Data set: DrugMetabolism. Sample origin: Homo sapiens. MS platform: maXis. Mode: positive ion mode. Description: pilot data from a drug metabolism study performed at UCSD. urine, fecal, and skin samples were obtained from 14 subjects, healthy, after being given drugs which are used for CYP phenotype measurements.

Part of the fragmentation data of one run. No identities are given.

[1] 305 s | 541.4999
below 8% | 533.209
8-33% | 177.051, 241.107, 247.201, 251.189, 256.272, 258.070, 281.144, 303.189, 311.287, 312.294, 344.265, 375.220, 451.191, 457.401, 458.350, 479.235, 498.204, 506.296, 523.475, 523.502
above 33% of base peak | 541.496

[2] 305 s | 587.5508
below 8% | 277.216, 295.181, 301.190, 302.118, 313.933, 407.291, 482.295, 488.376, 547.317, 573.312
8-33% | 95.046, 165.001, 177.131, 273.180, 285.117, 287.134, 301.117, 354.191, 378.195, 450.258
above 33% of base peak | 299.139, 587.549

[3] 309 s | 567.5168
8-33% | 85.100, 153.136, 184.894, 214.140, 256.257, 282.275, 297.225, 299.309, 309.327, 310.312, 315.233, 331.222, 353.257, 365.136, 381.249, 438.098, 463.530, 501.856, 533.317, 549.514
above 33% of base peak | 565.568, 567.521

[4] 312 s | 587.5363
above 33% of base peak | 138.914, 155.068, 196.983, 219.173, 256.816, 258.973, 279.705, 299.252, 302.972, 331.146, 353.262, 355.269, 357.179, 418.255, 423.193, 449.940, 470.829, 475.144, 475.286, 491.272, 541.304, 585.271

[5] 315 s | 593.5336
below 8% | 264.240, 265.107, 279.227, 368.090, 448.692, 495.338
8-33% | 97.043, 152.149, 227.136, 238.249, 312.175, 343.211, 421.328, 425.162, 447.281, 467.309, 474.083, 576.538, 577.533, 591.150
above 33% of base peak | 575.522, 593.530

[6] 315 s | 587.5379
below 8% | 295.216, 300.009, 303.874, 307.195, 315.234, 358.765, 392.849, 397.188, 503.225, 511.279, 550.099, 556.283, 566.399, 574.512, 583.055, 585.205, 585.368, 585.898
8-33% | 153.053, 220.102, 274.809
above 33% of base peak | 587.545

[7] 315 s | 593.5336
below 8% | 123.112, 133.097, 174.939, 175.140, 197.097, 203.144, 235.130, 245.219, 287.070, 323.243, 341.261, 345.234, 349.195, 362.291, 549.477, 575.056, 577.515, 590.426, 591.403
8-33% | 576.529
above 33% of base peak | 575.523, 593.529

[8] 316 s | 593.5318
below 8% | 91.020, 133.097, 173.118, 185.019, 425.213, 453.321, 464.355, 472.219, 528.916, 533.031, 533.444, 576.526, 591.449
8-33% | 123.113, 277.206, 315.198, 509.809, 574.462, 575.522, 590.427, 591.273
above 33% of base peak | 593.534

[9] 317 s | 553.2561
below 8% | 261.105, 273.116, 304.977, 306.888, 361.229, 441.367, 537.367
8-33% | 80.945, 95.081, 199.033, 207.899, 273.247, 426.896, 493.273, 513.293, 514.293, 521.295, 550.629, 550.728, 551.051, 551.626
above 33% of base peak | 553.258

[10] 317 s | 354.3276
8-33% | 75.025, 77.005, 80.950, 95.015, 97.099, 99.061, 111.117, 113.074, 115.057, 117.069, 125.134, 131.088, 147.081, 284.248, 295.282, 301.283, 313.290, 314.300, 315.308, 349.319
above 33% of base peak | 331.303, 332.307

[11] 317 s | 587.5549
below 8% | 183.097, 220.991, 258.887, 277.221, 295.186, 299.139, 300.141, 301.119, 301.158, 335.121, 385.231, 403.322, 438.832, 453.827, 545.317, 550.854, 552.345, 553.199, 555.440, 562.331, 585.431
above 33% of base peak | 587.556

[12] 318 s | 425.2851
below 8% | 200.860, 209.111, 223.094, 334.852, 363.282, 387.331, 405.342, 406.303, 419.265, 423.269
8-33% | 188.926, 369.310, 423.226
above 33% of base peak | 425.288

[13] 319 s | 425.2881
below 8% | 158.960, 207.938, 226.953, 241.268, 251.135, 269.080, 309.128, 315.120, 344.837, 363.327, 385.186, 387.318, 389.272
above 33% of base peak | 425.287

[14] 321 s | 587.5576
8-33% | 263.196
above 33% of base peak | 162.901, 211.006, 270.785, 275.247, 299.138, 300.138, 333.196, 333.278, 337.180, 392.199, 449.323, 449.725, 459.273, 491.214, 492.304, 504.216, 505.913, 534.703, 549.956, 566.398, 584.243

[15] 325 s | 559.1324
below 8% | 80.939, 191.026, 209.088, 283.197, 284.187, 287.021, 302.211, 318.168, 339.252, 340.250, 356.079, 357.078, 372.105, 402.140, 445.283, 454.062, 545.375
8-33% | 223.064, 337.236, 557.375
above 33% of base peak | 301.210, 559.128

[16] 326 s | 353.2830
8-33% | 77.011, 85.097, 117.071, 127.091, 129.073, 145.103, 147.082, 149.095, 160.999, 191.105, 195.765, 227.052, 295.280, 301.296, 332.308, 349.190, 349.310, 349.982, 351.187, 351.275
above 33% of base peak | 313.290, 331.304

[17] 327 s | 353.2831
below 8% | 75.025, 80.946, 145.102, 306.905, 349.327
8-33% | 77.003, 111.078, 113.069, 117.069, 118.031, 119.076, 125.129, 149.095, 258.926, 275.237, 313.295, 314.293, 315.148, 333.295, 351.239, 351.326
above 33% of base peak | 331.302

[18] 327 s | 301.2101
below 8% | 80.945, 86.105, 88.045, 90.064, 114.861, 153.122, 184.877, 213.048, 234.069, 257.245, 258.251, 259.244, 299.348
above 33% of base peak | 301.209

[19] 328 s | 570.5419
8-33% | 124.042, 241.147, 249.090, 281.847, 298.260, 329.349, 478.012, 532.032, 533.078, 533.321, 553.462, 553.497, 567.292
above 33% of base peak | 117.036, 175.033, 251.198, 284.290, 550.310, 551.512, 563.848, 567.555, 568.565

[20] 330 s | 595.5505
8-33% | 115.103, 175.150, 199.026, 208.094, 233.939, 244.188, 310.309, 319.212, 334.104, 380.903, 391.193, 447.385, 465.088, 526.995, 533.175, 535.319, 537.792, 575.476, 578.548, 593.378, 593.445
above 33% of base peak | 595.551

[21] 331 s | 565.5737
8-33% | 80.945, 189.161, 195.070, 244.849, 264.836, 268.824, 273.021, 273.928, 283.277, 299.304, 309.324, 327.332, 339.293, 364.168, 505.418, 563.552, 563.974
above 33% of base peak | 282.282, 310.308, 339.249, 563.431, 565.580

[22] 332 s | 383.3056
below 8% | 107.084, 197.011, 233.866, 260.127, 292.961, 336.295, 360.344, 363.328, 373.094, 381.121, 381.240
8-33% | 338.344, 383.310
above 33% of base peak | 381.300

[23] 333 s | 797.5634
below 8% | 241.068, 248.147, 272.981, 315.230, 343.079, 359.251, 436.292, 436.920, 444.153, 680.375
8-33% | 82.944, 381.301, 438.194, 439.155, 440.253, 441.256, 443.276, 795.523
above 33% of base peak | 80.947, 184.075, 437.192, 439.253

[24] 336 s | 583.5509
8-33% | 142.961, 221.010, 247.164, 285.811, 316.167, 361.228, 365.259, 368.258, 432.785, 443.823, 467.215, 498.326, 503.096, 505.273, 526.290, 538.906, 549.519, 577.582, 581.127, 581.238, 581.416
above 33% of base peak | 583.542

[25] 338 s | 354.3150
below 8% | 77.003, 88.026, 97.049, 97.102, 131.084, 135.084, 149.089, 203.181, 216.917, 244.965, 267.247, 296.295, 331.229, 349.318
8-33% | 90.041, 99.061, 147.082, 295.283, 313.288, 332.301
above 33% of base peak | 331.302, 354.318

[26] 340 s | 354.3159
below 8% | 75.025, 92.043, 97.046, 108.053, 118.071, 147.084, 248.010, 295.280, 296.289, 334.297
8-33% | 77.006, 85.101, 113.076, 117.074, 127.095, 131.081, 259.222, 332.308, 349.314
above 33% of base peak | 313.292, 331.302, 354.315

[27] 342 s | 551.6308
8-33% | 174.958, 184.889, 295.090, 346.965, 360.904, 369.452, 423.218, 459.370, 467.247, 489.717, 549.404
above 33% of base peak | 345.767, 548.480, 549.299, 551.633

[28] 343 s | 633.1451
below 8% | 182.870, 281.056, 293.165, 299.061, 305.840, 328.980, 331.104, 332.114, 340.778, 342.012, 358.062, 371.082, 376.082, 388.259, 399.209, 450.119, 485.738, 619.344, 630.254, 631.386
8-33% | 357.066
above 33% of base peak | 633.149

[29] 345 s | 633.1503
below 8% | 147.062, 223.059, 224.063, 271.965, 283.052, 299.058, 331.104, 332.108, 344.104, 355.067, 356.084, 357.062, 358.067, 372.099, 373.094, 440.284, 447.116, 630.207, 630.249, 631.391, 631.566
above 33% of base peak | 633.150

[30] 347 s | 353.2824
below 8% | 139.144, 145.099, 151.074, 155.134, 222.950, 230.101, 235.094, 254.860, 296.292, 331.230, 351.172
8-33% | 113.077, 313.294, 331.299
above 33% of base peak | 353.282

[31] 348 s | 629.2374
below 8% | 83.023, 121.014, 137.008, 197.048, 223.060, 253.099, 300.112, 373.114, 431.099, 456.019, 460.823, 467.013, 498.712, 511.085, 626.354, 627.300
8-33% | 332.104, 344.102, 392.315
above 33% of base peak | 331.100, 343.100, 629.230

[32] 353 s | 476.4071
below 8% | 196.023, 216.921, 239.116, 244.844, 251.048, 277.918, 284.974, 300.795, 324.318, 337.282, 364.174, 416.915, 427.828, 474.393
8-33% | 277.136, 313.197, 324.921, 394.807, 452.990
above 33% of base peak | 476.412

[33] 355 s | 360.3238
below 8% | 184.884, 186.884
8-33% | 118.969, 199.077, 259.866, 271.931
above 33% of base peak | 360.327

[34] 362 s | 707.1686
below 8% | 80.948, 168.983, 222.976, 223.057, 226.050, 230.874, 277.132, 284.285, 297.237, 355.070, 371.097, 422.943, 430.088, 445.114, 447.139, 536.890, 643.976, 666.208, 705.155, 705.312, 705.522
above 33% of base peak | 707.168

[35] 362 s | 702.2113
8-33% | 239.096, 281.049, 286.011, 297.091, 324.976, 335.067, 351.005, 362.831, 431.091, 551.029, 644.008
above 33% of base peak | 223.058, 285.007, 299.058, 341.017, 355.071, 357.081, 371.102, 372.106, 429.086, 430.082, 445.120

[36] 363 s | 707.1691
below 8% | 223.066, 226.061, 281.046, 285.022, 287.004, 299.055, 343.024, 355.068, 356.068, 357.065, 359.056, 360.037, 371.102, 372.096, 373.097, 429.091, 431.075, 446.107, 448.103, 591.663, 704.415
above 33% of base peak | 707.171

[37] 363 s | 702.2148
8-33% | 207.029, 225.046, 266.997, 281.048, 285.009, 297.079, 299.061, 300.066, 341.015, 356.073, 357.060, 359.027, 373.097, 429.085, 431.082, 446.124, 447.113
above 33% of base peak | 223.063, 355.067, 371.099, 372.096, 445.116

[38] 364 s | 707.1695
below 8% | 223.057, 299.089, 355.059, 356.073, 357.065, 359.022, 360.029, 371.109, 372.101, 373.107, 374.084, 374.114, 420.983, 429.087, 431.081, 432.090, 445.124, 446.091, 447.114, 448.120, 643.992
above 33% of base peak | 707.169

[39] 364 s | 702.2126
8-33% | 147.063, 221.082, 224.060, 256.817, 266.997, 281.048, 283.044, 285.005, 299.062, 356.064, 357.071, 359.027, 361.031, 372.095, 374.089, 429.100, 430.089, 445.120, 447.118, 702.209
above 33% of base peak | 355.068, 371.099

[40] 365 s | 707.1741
below 8% | 283.847, 299.061, 311.065, 336.225, 339.173, 341.027, 342.770, 352.933, 355.087, 357.209, 359.076, 424.741, 429.083, 431.082, 445.762, 447.132, 451.130, 473.661, 520.673, 607.400, 704.569
above 33% of base peak | 707.168

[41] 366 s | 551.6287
below 8% | 80.948, 82.943, 169.064, 280.272, 297.281, 299.306, 386.982, 435.221, 535.374
8-33% | 90.974, 234.893, 291.082, 295.265, 296.259, 296.321, 313.285, 314.295, 367.371, 429.032, 492.261, 536.516
above 33% of base peak | 551.629

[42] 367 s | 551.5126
8-33% | 132.986, 133.865, 272.984, 281.298, 298.344, 357.285, 369.129, 389.915, 399.220, 400.746, 459.193, 549.407
above 33% of base peak | 191.939, 282.275, 299.319, 314.750, 376.267, 382.977, 460.354, 548.726, 549.623, 551.508

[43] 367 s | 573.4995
below 8% | 98.104, 179.064, 202.068, 216.916, 299.207, 330.118, 389.045, 407.088, 445.110, 483.840, 499.228, 554.446, 560.551, 571.317
8-33% | 80.947, 219.187, 223.088, 347.255, 381.298, 390.965, 553.976
above 33% of base peak | 573.495

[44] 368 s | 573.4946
below 8% | 137.050, 138.905, 176.064, 225.071, 258.927, 321.019, 402.734, 445.172, 454.969, 488.453, 490.012, 517.494, 571.288, 571.566
8-33% | 283.119, 385.745, 457.002, 507.833, 532.985
above 33% of base peak | 573.498

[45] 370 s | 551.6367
below 8% | 80.945, 184.885, 265.962, 267.055, 267.841, 280.991, 293.247, 295.272, 296.260, 298.351, 313.287, 324.060, 345.762, 408.298, 412.323, 549.290
8-33% | 190.998, 208.885, 282.280, 437.199, 548.308
above 33% of base peak | 551.631

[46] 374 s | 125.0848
8-33% | 107.057
above 33% of base peak | 83.059, 116.969, 125.087

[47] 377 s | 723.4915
below 8% | 169.082, 189.018, 223.873, 310.156, 378.057, 383.149, 439.203, 444.743, 485.208, 497.385, 537.727, 545.698, 608.405, 663.356, 721.465
8-33% | 495.254, 551.327, 663.454, 664.467, 687.444
above 33% of base peak | 685.432, 686.441

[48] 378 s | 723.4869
below 8% | 355.367, 360.893, 407.150, 439.201, 495.259, 514.281, 553.173, 607.397, 608.398, 637.728, 664.391, 664.454, 665.450, 685.734, 686.358, 687.444, 703.018, 721.474
8-33% | 551.335, 663.450, 686.440
above 33% of base peak | 685.437

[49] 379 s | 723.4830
below 8% | 349.834, 383.144, 425.089, 495.263, 496.268, 551.328, 607.388, 608.386, 609.385, 661.709, 665.455, 666.457, 687.206, 719.286
8-33% | 663.451, 664.456, 687.443
above 33% of base peak | 685.437, 686.442

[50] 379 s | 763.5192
8-33% | 95.035, 121.141, 162.914, 170.913, 254.833, 268.821, 285.140, 361.295, 386.690, 408.232, 488.652, 525.380, 621.632, 647.562, 648.613, 653.065, 716.607, 745.732, 758.009, 761.502, 763.515
above 33% of base peak | 101.070

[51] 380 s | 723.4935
below 8% | 383.134, 439.194, 440.208, 495.263, 551.323, 552.331, 607.387, 608.395, 685.346
8-33% | 663.453, 664.454, 686.436, 687.454
above 33% of base peak | 685.438

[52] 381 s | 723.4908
below 8% | 495.266, 552.342, 664.458, 686.389, 687.458
8-33% | 551.326, 607.390, 663.454
above 33% of base peak | 685.437, 686.442

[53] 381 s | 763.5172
below 8% | 102.074, 184.069, 208.878, 224.024, 364.129, 419.462, 432.693, 439.205, 439.722, 503.010, 537.228, 551.341, 554.785, 560.501, 570.736, 593.319, 595.699, 664.302, 667.188, 677.592
8-33% | 590.703
above 33% of base peak | 101.070

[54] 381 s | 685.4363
below 8% | 644.184
above 33% of base peak | 685.437

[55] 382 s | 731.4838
below 8% | 216.100, 216.923, 271.119, 275.901, 378.813, 393.794, 396.026, 398.913, 523.366, 686.360, 689.440, 701.421, 715.100, 718.535, 729.409
8-33% | 284.807, 619.016, 685.442, 688.444, 731.490
above 33% of base peak | 686.439, 687.442

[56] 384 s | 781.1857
below 8% | 118.122, 124.084, 223.063, 224.062, 225.057, 268.989, 285.010, 297.080, 355.064, 356.072, 357.065, 373.098, 374.100, 431.085, 445.121, 447.120, 503.111, 504.128, 663.464
8-33% | 371.101, 372.098
above 33% of base peak | 781.190

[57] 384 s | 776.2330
8-33% | 114.064, 223.062, 224.063, 285.010, 297.079, 341.017, 355.038, 356.066, 357.063, 359.032, 373.102, 374.100, 447.117, 503.106
above 33% of base peak | 266.997, 281.050, 299.065, 355.068, 371.100, 372.099, 429.081, 445.122

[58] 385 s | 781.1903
below 8% | 124.085, 223.060, 224.060, 266.994, 281.049, 299.056, 300.062, 355.065, 357.067, 359.054, 375.094, 429.080, 430.091, 445.120, 447.122, 448.117, 663.328
8-33% | 356.069, 371.098, 372.103, 373.102
above 33% of base peak | 781.189

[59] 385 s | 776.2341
8-33% | 223.066, 225.038, 281.050, 285.008, 297.086, 298.080, 299.059, 341.012, 357.065, 358.065, 359.022, 415.034, 430.089, 446.118, 447.115, 503.109
above 33% of base peak | 355.065, 356.067, 371.101, 372.099, 429.086, 445.115

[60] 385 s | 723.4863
below 8% | 439.200, 495.267, 551.328, 607.388, 664.463, 687.445, 703.441
8-33% | 663.453, 686.439
above 33% of base peak | 685.437

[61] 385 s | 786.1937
below 8% | 89.059, 125.093, 129.102, 286.905, 318.983, 338.751, 374.118, 375.070, 447.247, 457.030, 496.282, 607.377, 664.473, 781.202
8-33% | 124.086, 786.182
above 33% of base peak | 782.191, 783.187, 784.192

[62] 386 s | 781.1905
below 8% | 124.086, 167.051, 223.887, 224.059, 225.058, 281.047, 297.074, 299.064, 300.058, 357.070, 371.102, 372.096, 373.100, 429.091, 430.089, 431.096, 445.111, 446.121, 447.122, 448.115
8-33% | 355.070
above 33% of base peak | 781.187

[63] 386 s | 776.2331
8-33% | 224.062, 266.995, 281.052, 297.081, 299.058, 301.057, 341.018, 356.065, 359.019, 360.028, 373.099, 374.103, 429.084, 446.119, 504.121
above 33% of base peak | 223.060, 355.067, 357.066, 371.097, 372.099, 445.121, 503.105
